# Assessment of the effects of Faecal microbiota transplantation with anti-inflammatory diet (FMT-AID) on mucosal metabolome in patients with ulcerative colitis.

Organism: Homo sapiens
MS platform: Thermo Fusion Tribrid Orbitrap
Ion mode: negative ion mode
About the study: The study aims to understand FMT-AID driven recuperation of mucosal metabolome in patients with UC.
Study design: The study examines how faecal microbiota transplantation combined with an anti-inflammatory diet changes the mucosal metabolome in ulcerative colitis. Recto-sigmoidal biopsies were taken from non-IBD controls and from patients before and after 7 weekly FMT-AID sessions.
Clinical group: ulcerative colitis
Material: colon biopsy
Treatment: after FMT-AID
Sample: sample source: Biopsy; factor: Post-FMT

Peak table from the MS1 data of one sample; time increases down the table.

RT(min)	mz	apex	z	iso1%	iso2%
11.74	111.009	7.1e3	-	-	-
11.77	525.303	5.0e4	-	-	-
11.77	112.051	2.0e4	-	-	-
11.77	295.138	1.9e4	-	-	-
11.77	291.164	1.8e4	-	-	-
11.77	68.996	1.1e4	-	-	-
11.77	72.993	1.0e4	-	-	-
11.77	642.363	9.6e3	-	-	-
11.77	266.148	8.9e3	-	-	-
11.80	309.175	6.3e4	1	16	-
11.80	437.268	4.2e4	-	-	-
11.80	412.192	3.6e4	-	-	-
11.80	353.201	2.9e4	-	-	-
11.80	506.325	2.7e4	-	-	-
11.80	393.241	1.7e4	-	-	-
11.80	353.143	1.6e4	-	-	-
11.83	574.423	4.6e4	1	39	-
11.83	552.367	4.3e4	1	31	-
11.83	176.960	2.7e4	-	-	-
11.83	312.973	1.6e4	-	-	-
11.83	115.906	1.4e4	-	-	-
11.83	719.274	1.3e4	-	-	-
11.83	174.930	1.1e4	-	-	-
11.86	194.924	8.1e4	-	-	-
11.86	322.887	6.6e4	-	-	-
11.86	207.012	5.0e4	-	-	-
11.86	328.162	2.1e4	-	-	-
11.86	199.007	1.8e4	-	-	-
11.86	434.872	1.7e4	-	-	-
11.86	441.127	1.6e4	-	-	-
11.86	288.937	1.5e4	-	-	-
11.86	100.922	1.5e4	-	-	-
11.86	174.982	1.1e4	-	-	-
11.86	174.952	1.0e4	-	-	-
11.86	244.948	1.0e4	-	-	-
11.86	150.934	8.8e3	-	-	-
11.89	117.919	7.5e4	-	-	-
11.89	429.195	7.4e4	1	20	-
11.89	148.919	4.4e4	-	-	-
11.89	259.028	3.5e4	-	-	-
11.89	102.933	3.3e4	-	-	-
11.89	595.289	3.0e4	-	-	-
11.89	302.634	2.8e4	-	-	-
11.89	226.966	2.8e4	-	-	-
11.89	160.977	2.6e4	-	-	-
11.89	450.299	2.6e4	-	-	-
11.89	333.136	2.4e4	-	-	-
11.89	307.028	2.1e4	-	-	-
11.89	100.926	2.0e4	-	-	-
11.89	213.023	2.0e4	-	-	-
11.89	174.961	1.9e4	-	-	-
11.89	471.242	1.9e4	-	-	-
11.89	281.143	1.8e4	-	-	-
11.89	660.369	1.6e4	-	-	-
11.89	455.142	1.4e4	-	-	-
11.89	311.180	1.4e4	-	-	-
11.89	297.163	1.2e4	-	-	-
11.89	196.922	1.2e4	-	-	-
11.89	213.964	1.1e4	-	-	-
11.89	427.111	9.8e3	-	-	-
11.89	308.907	9.6e3	-	-	-
11.92	102.932	7.4e4	-	-	-
11.92	379.156	6.5e4	1	22	-
11.92	426.968	5.0e4	-	-	-
11.92	393.172	4.6e4	1	19	-
11.92	172.991	4.1e4	-	-	-
11.92	365.141	4.1e4	-	-	-
11.92	419.240	3.1e4	-	-	-
11.92	407.188	2.3e4	-	-	-
11.92	148.939	2.2e4	-	-	-
11.92	544.268	1.7e4	-	-	-
11.92	476.278	1.5e4	-	-	-
11.92	104.929	1.4e4	-	-	-
11.92	279.127	1.1e4	-	-	-
11.92	117.936	1.1e4	-	-	-
11.92	585.305	1.1e4	-	-	-
11.95	133.923	6.0e4	-	-	-
11.95	260.902	3.9e4	-	-	-
11.95	194.906	3.2e4	-	-	-
11.95	324.882	2.4e4	-	-	-
11.95	502.860	1.8e4	-	-	-
11.95	172.958	1.5e4	-	-	-
11.95	134.922	1.5e4	-	-	-
11.95	218.963	1.5e4	-	-	-
11.95	319.228	1.4e4	-	-	-
11.95	447.144	9.6e3	-	-	-
11.95	208.922	9.6e3	-	-	-
11.95	183.030	8.2e3	-	-	-
11.98	154.933	8.4e4	-	-	-
11.98	136.872	6.0e4	-	-	-
11.98	260.916	5.9e4	-	-	-
11.98	200.920	5.4e4	-	-	-
11.98	190.891	4.8e4	-	-	-
11.98	110.943	3.8e4	-	-	-
11.98	268.907	3.3e4	-	-	-
11.98	328.881	3.3e4	-	-	-
11.98	146.901	2.7e4	-	-	-
11.98	334.898	2.6e4	-	-	-
11.98	112.940	2.2e4	-	-	-
11.98	330.878	2.0e4	-	-	-
